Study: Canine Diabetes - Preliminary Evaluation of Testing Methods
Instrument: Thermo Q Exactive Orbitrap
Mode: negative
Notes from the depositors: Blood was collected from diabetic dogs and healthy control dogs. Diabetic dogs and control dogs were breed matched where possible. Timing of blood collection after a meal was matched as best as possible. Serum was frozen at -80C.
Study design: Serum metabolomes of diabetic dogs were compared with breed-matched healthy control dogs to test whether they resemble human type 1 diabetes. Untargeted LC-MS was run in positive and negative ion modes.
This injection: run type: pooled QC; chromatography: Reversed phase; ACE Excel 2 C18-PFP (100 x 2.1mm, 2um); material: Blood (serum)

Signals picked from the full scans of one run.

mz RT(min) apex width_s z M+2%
193.8155 0.79 3.2e5 2 - -
194.9854 0.79 2.8e5 3 - -
271.0674 0.79 2.2e5 2 - -
205.0830 0.79 1.8e5 4 - -
244.0404 0.79 1.1e5 2 - -
196.8112 0.79 9.9e4 2 - -
225.0261 0.80 3.2e5 2 - -
247.0074 0.80 2.9e5 2 - -
312.9425 0.80 2.8e5 5 - -
242.0426 0.80 2.2e5 2 - -
155.0115 0.80 1.6e5 2 - -
204.9053 0.80 1.2e5 3 - -
120.0126 0.80 2.6e5 3 - -
296.0620 0.80 2.0e5 3 - -
237.0146 0.80 1.6e5 3 - -
74.9613 0.80 1.6e5 4 - -
154.9189 0.80 1.3e5 5 - -
302.1011 0.80 1.3e5 3 - -
220.0073 0.80 1.1e5 2 - -
193.0133 0.80 7.9e5 2 1 32
308.0987 0.80 5.8e5 3 - -
194.0587 0.80 1.8e5 2 - -
258.9235 0.80 1.1e5 5 - -
206.0668 0.81 5.4e5 2 - -
119.9470 0.81 4.0e5 3 - -
71.0131 0.81 2.1e5 1 - -
173.9654 0.81 1.8e5 3 - -
166.0287 0.81 1.2e5 2 - -
247.0313 0.81 1.0e5 2 - -
228.9600 0.81 3.7e5 5 - -
216.9390 0.81 3.4e5 5 - -
114.0309 0.81 1.2e5 2 - -
181.0606 0.81 1.2e5 3 - -
159.0773 0.81 9.8e4 2 - -
88.9655 0.81 1.9e5 5 - -
126.9440 0.81 1.7e5 5 - -
162.0772 0.82 6.7e5 2 1 -
160.0616 0.82 2.7e5 3 - -
121.9441 0.82 1.4e5 3 - -
310.0779 0.82 3.1e5 4 1 -
92.0067 0.82 1.5e5 4 - -
266.0878 0.82 1.2e5 3 - -
164.9272 0.82 4.2e5 4 - -
228.0643 0.82 3.3e5 2 - -
300.0392 0.82 2.7e5 5 1 -
163.0613 0.82 2.6e5 3 - -
226.0567 0.82 2.2e5 2 - -
251.0406 0.82 1.3e5 3 - -
186.9649 0.82 1.2e5 5 - -
178.0395 0.82 1.1e5 2 - -
220.0824 0.82 1.0e5 2 - -
211.0821 0.82 1.0e5 3 - -
82.9537 0.83 6.2e5 3 - -
175.0723 0.83 3.6e5 3 - -
84.9507 0.83 2.2e5 3 - -
71.0131 0.83 1.6e5 3 - -
244.0953 0.83 1.3e5 1 - -
230.0615 0.83 1.1e5 2 - -
205.0354 0.83 1.1e5 3 - -
194.1033 0.83 7.1e5 2 1 -
156.9754 0.83 3.8e5 4 - -
228.9961 0.83 2.4e5 3 - -
164.9749 0.83 1.8e5 2 - -
165.0766 0.83 1.7e5 2 - -
83.0245 0.83 1.3e5 8 - -
128.9807 0.83 1.1e5 5 - -
297.0462 0.83 5.3e5 3 1 -
162.9777 0.83 5.0e5 2 - -
96.9692 0.83 3.0e5 2 - -
173.0067 0.83 3.0e5 2 - -
216.9966 0.83 2.2e5 3 - -
162.0125 0.83 2.1e5 5 - -
189.0881 0.83 1.8e5 2 - -
298.1138 0.83 1.1e5 1 - -
180.9734 0.83 1.0e5 4 - -
249.0142 0.83 9.9e4 3 - -
110.9756 0.84 4.9e5 2 - -
180.0337 0.84 4.4e5 2 - -
253.0567 0.84 4.0e5 3 - -
261.0725 0.84 3.6e5 5 - -
269.0876 0.84 2.9e5 2 - -
131.0099 0.84 2.6e5 3 - -
166.9245 0.84 1.3e5 4 - -
152.9862 0.84 1.2e5 3 - -
218.9458 0.84 1.8e5 3 - -
262.9358 0.84 1.7e5 4 - -
174.9561 0.84 6.2e5 4 - -
97.0040 0.84 4.1e5 5 - -
114.0196 0.84 3.4e5 3 - -
100.0401 0.84 2.9e5 2 - -
146.9612 0.84 1.1e5 3 - -
281.0512 0.85 7.1e5 3 1 -
306.9254 0.85 5.7e5 4 1 -
127.0514 0.85 4.3e5 3 - -
219.0315 0.85 2.8e5 2 - -
130.0146 0.85 2.0e5 8 - -
187.0189 0.85 1.1e5 2 - -
202.9415 0.85 1.4e5 3 - -
219.0986 0.85 1.4e5 2 - -
118.0146 0.85 1.3e5 7 - -
172.9406 0.85 1.1e5 4 - -
239.0409 0.85 3.6e5 2 1 -
239.0772 0.85 3.3e5 2 - -
263.0578 0.85 2.1e5 2 - -
187.0474 0.85 1.9e5 2 - -
211.0283 0.85 1.7e5 2 - -
132.9674 0.85 1.4e5 2 - -
103.0147 0.85 1.3e5 19 - -
132.0125 0.86 4.0e5 2 - -
261.0422 0.86 3.5e5 2 1 -
247.0267 0.86 3.1e5 2 - -
236.9706 0.86 2.8e5 2 - -
189.0213 0.86 2.7e5 2 - -
134.9939 0.86 2.0e5 6 - -
88.0036 0.86 2.0e5 8 - -
89.0102 0.86 1.8e5 5 - -
341.1089 0.86 1.4e5 2 - -
232.9744 0.86 1.4e5 3 - -
89.0754 0.86 1.1e5 4 - -
145.0077 0.86 2.5e5 2 - -
323.0730 0.86 1.9e5 2 - -
142.9961 0.86 1.8e5 2 - -
323.0076 0.86 9.8e4 2 - -
182.0129 0.86 6.7e5 2 1 4
431.1039 0.86 3.7e5 2 1 -
377.0855 0.86 2.8e5 2 1 34
401.9528 0.86 1.0e5 2 - -
159.0106 0.86 1.0e5 2 - -
387.1147 0.87 3.5e5 2 1 -
280.9974 0.87 1.8e5 2 - -
419.0260 0.87 1.8e5 2 - -
455.9718 0.87 1.7e5 2 - -
425.0425 0.87 1.6e5 2 - -
222.9354 0.87 1.6e5 2 - -
456.9792 0.87 1.3e5 2 - -
237.0495 0.87 3.0e5 2 1 -
287.0531 0.87 2.6e5 2 - -
233.0470 0.87 1.8e5 2 - -
348.9986 0.87 1.4e5 2 - -
404.0644 0.87 1.2e5 2 1 -
366.9836 0.87 1.1e5 2 - -
276.0663 0.87 1.7e5 2 - -
231.9556 0.87 1.1e5 3 - -
111.0199 0.87 1.0e5 2 - -
216.9922 0.87 1.0e5 1 - -
270.0284 0.87 1.0e5 3 - -
658.0678 0.88 2.9e5 3 1 -
427.0199 0.88 1.6e5 2 - -
347.0035 0.88 5.1e5 3 1 -
688.9975 0.88 2.2e5 2 1 -
177.0041 0.88 3.3e5 3 - -
342.9864 0.88 1.7e5 3 - -
460.0998 0.88 1.1e5 2 - -
660.0416 0.89 4.9e5 3 1 11
166.0388 0.89 1.4e5 1 - -
198.0494 0.89 1.1e5 2 - -
631.0884 0.89 3.7e5 3 - -
277.1049 0.89 1.6e5 5 - -
568.1558 0.89 1.5e5 3 - -
160.0613 0.89 1.4e5 2 - -
791.1133 0.89 1.2e5 2 - -
762.1595 0.89 1.1e5 1 - -
134.0281 0.89 1.0e5 2 - -
133.0811 0.89 1.0e5 1 - -
307.0786 0.89 4.4e5 5 - -
553.2218 0.89 1.9e5 1 - -
274.1048 0.89 1.6e5 3 - -
635.0939 0.89 1.0e5 1 - -
714.2433 0.90 4.1e5 2 1 -
736.2249 0.90 1.8e5 2 - -
314.0346 0.90 1.3e5 4 - -
630.1165 0.90 1.3e5 2 - -
290.0994 0.90 4.0e5 4 - -
792.1186 0.90 1.0e5 2 - -
340.0005 0.90 3.6e5 9 - -
132.9949 0.90 1.6e5 3 - -
246.0853 0.90 1.4e5 1 - -
921.2054 0.90 1.4e5 3 - -
86.0240 0.90 1.3e5 2 - -
162.0125 0.90 1.3e5 2 - -
203.1031 0.90 1.2e5 1 - -
149.0025 0.90 1.0e5 2 - -
289.0681 0.91 6.4e5 4 - -
158.0459 0.91 6.1e5 4 - -
202.0961 0.91 5.6e5 3 - -
114.0559 0.91 4.8e5 6 - -
143.0825 0.91 2.9e5 6 - -
158.1062 0.91 2.7e5 3 - -
768.1632 0.91 2.4e5 2 1 -
157.0980 0.91 1.9e5 3 - -
632.0931 0.91 1.4e5 3 - -
845.3135 0.91 1.3e5 1 - -
409.0747 0.91 1.2e5 4 - -
174.0406 0.91 1.2e5 5 - -
407.0751 0.91 1.2e5 2 - -
752.1913 0.91 1.2e5 2 - -
937.1771 0.91 1.0e5 1 - -
231.0616 0.91 9.7e4 1 - -
629.1136 0.91 4.1e5 3 - -
217.0830 0.91 3.5e5 6 - -
